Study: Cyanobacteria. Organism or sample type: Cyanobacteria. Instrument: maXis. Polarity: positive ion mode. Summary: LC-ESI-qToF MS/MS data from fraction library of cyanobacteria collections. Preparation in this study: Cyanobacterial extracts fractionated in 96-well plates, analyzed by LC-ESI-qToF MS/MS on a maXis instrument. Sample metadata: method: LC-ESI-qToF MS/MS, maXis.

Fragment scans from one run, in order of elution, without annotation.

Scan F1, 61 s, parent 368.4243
134.956 | 499
136.899 | 143
172.861 | 133
178.946 | 515
179.947 | 165
180.945 | 135
196.957 | 230
208.883 | 226
230.886 | 181
246.863 | 999
247.866 | 147
264.873 | 846
282.880 | 218
289.071 | 133
308.341 | 131
324.876 | 959
325.880 | 294
326.878 | 238
342.890 | 844
343.887 | 189
344.891 | 213
364.213 | 143

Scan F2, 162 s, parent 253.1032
95.119 | 73
131.102 | 76
133.002 | 80
133.069 | 62
151.035 | 69
153.065 | 63
159.118 | 78
181.087 | 83
186.100 | 63
191.074 | 74
192.104 | 66
193.082 | 131
194.972 | 76
195.061 | 64
197.117 | 66
203.056 | 66
210.956 | 63
237.074 | 66
238.100 | 104
239.156 | 66
251.124 | 129
253.104 | 999

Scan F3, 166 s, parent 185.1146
89.939 | 81
113.902 | 96
119.025 | 88
119.093 | 88
121.106 | 98
133.102 | 84
139.114 | 86
140.056 | 103
142.101 | 86
144.990 | 83
145.103 | 106
145.929 | 99
154.992 | 88
156.139 | 117
158.038 | 86
161.099 | 96
166.030 | 86
166.053 | 88
175.052 | 89
183.120 | 84
183.153 | 89
185.115 | 999

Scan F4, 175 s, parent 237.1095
95.051 | 92
109.102 | 143
137.025 | 84
142.027 | 116
143.046 | 77
159.086 | 92
160.084 | 79
162.977 | 84
163.073 | 84
172.126 | 77
177.117 | 82
188.079 | 102
193.087 | 89
197.014 | 79
201.130 | 79
217.080 | 81
219.085 | 94
220.077 | 133
229.077 | 79
230.088 | 86
235.133 | 190
237.109 | 999

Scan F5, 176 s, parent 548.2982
135.068 | 85
142.096 | 94
148.076 | 56
154.048 | 64
179.114 | 70
201.113 | 82
202.121 | 81
278.168 | 60
285.120 | 57
316.186 | 59
336.177 | 86
367.180 | 65
394.181 | 59
400.244 | 300
401.248 | 128
432.849 | 62
450.230 | 155
451.233 | 72
527.206 | 60
545.269 | 65
546.288 | 70
548.301 | 999

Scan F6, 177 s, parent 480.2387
116.061 | 73
121.068 | 79
161.062 | 79
163.073 | 150
177.092 | 79
249.109 | 122
251.088 | 80
251.120 | 82
256.123 | 79
258.148 | 124
273.149 | 82
301.191 | 83
310.083 | 83
327.034 | 80
333.094 | 79
393.028 | 83
417.190 | 94
442.155 | 74
466.303 | 91
477.247 | 171
478.243 | 157
480.241 | 999

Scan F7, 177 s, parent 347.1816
119.086 | 175
137.060 | 182
147.080 | 297
156.090 | 192
163.068 | 189
175.041 | 226
183.072 | 192
193.053 | 263
205.157 | 186
231.101 | 233
235.148 | 192
252.123 | 179
255.175 | 175
264.134 | 203
264.209 | 196
267.119 | 219
269.137 | 182
289.106 | 175
289.137 | 209
300.280 | 203
345.166 | 442
347.181 | 999

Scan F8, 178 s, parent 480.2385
97.068 | 88
135.083 | 62
162.102 | 54
181.063 | 55
203.073 | 56
292.167 | 55
309.187 | 58
313.225 | 57
325.686 | 59
359.213 | 78
360.215 | 55
367.180 | 58
400.247 | 64
414.260 | 57
419.192 | 56
460.118 | 57
466.311 | 64
477.238 | 87
478.165 | 67
478.226 | 75
478.247 | 83
480.239 | 999

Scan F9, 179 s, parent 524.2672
119.084 | 267
161.097 | 138
166.067 | 144
201.124 | 114
251.091 | 123
313.096 | 109
319.130 | 127
321.159 | 109
351.210 | 118
360.201 | 114
360.254 | 140
361.254 | 129
371.676 | 109
378.208 | 169
389.187 | 107
393.695 | 107
421.207 | 112
508.300 | 110
514.188 | 109
521.277 | 199
522.271 | 132
524.268 | 999

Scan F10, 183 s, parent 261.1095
101.002 | 81
103.054 | 90
128.062 | 88
138.068 | 90
142.091 | 98
159.081 | 79
175.109 | 85
177.091 | 78
177.135 | 79
179.042 | 90
179.108 | 340
187.073 | 81
201.092 | 183
204.147 | 90
209.193 | 109
212.960 | 98
219.099 | 100
244.130 | 109
245.114 | 91
247.140 | 104
249.063 | 93
261.110 | 999

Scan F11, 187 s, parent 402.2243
139.036 | 45
144.086 | 42
151.042 | 50
193.048 | 61
204.107 | 46
217.080 | 40
221.114 | 64
233.156 | 48
235.128 | 47
289.143 | 37
297.177 | 40
305.140 | 39
314.172 | 45
317.135 | 45
342.202 | 61
343.188 | 57
363.222 | 44
371.180 | 36
386.194 | 41
386.223 | 42
400.205 | 43
402.226 | 999

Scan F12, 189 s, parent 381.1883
137.059 | 47
151.036 | 47
166.100 | 79
191.107 | 87
194.127 | 82
195.101 | 57
206.094 | 53
207.101 | 117
219.135 | 53
221.116 | 218
233.113 | 73
234.123 | 58
250.116 | 56
251.124 | 262
252.130 | 54
267.120 | 74
305.134 | 156
333.169 | 78
335.149 | 171
378.218 | 55
379.208 | 146
381.189 | 999
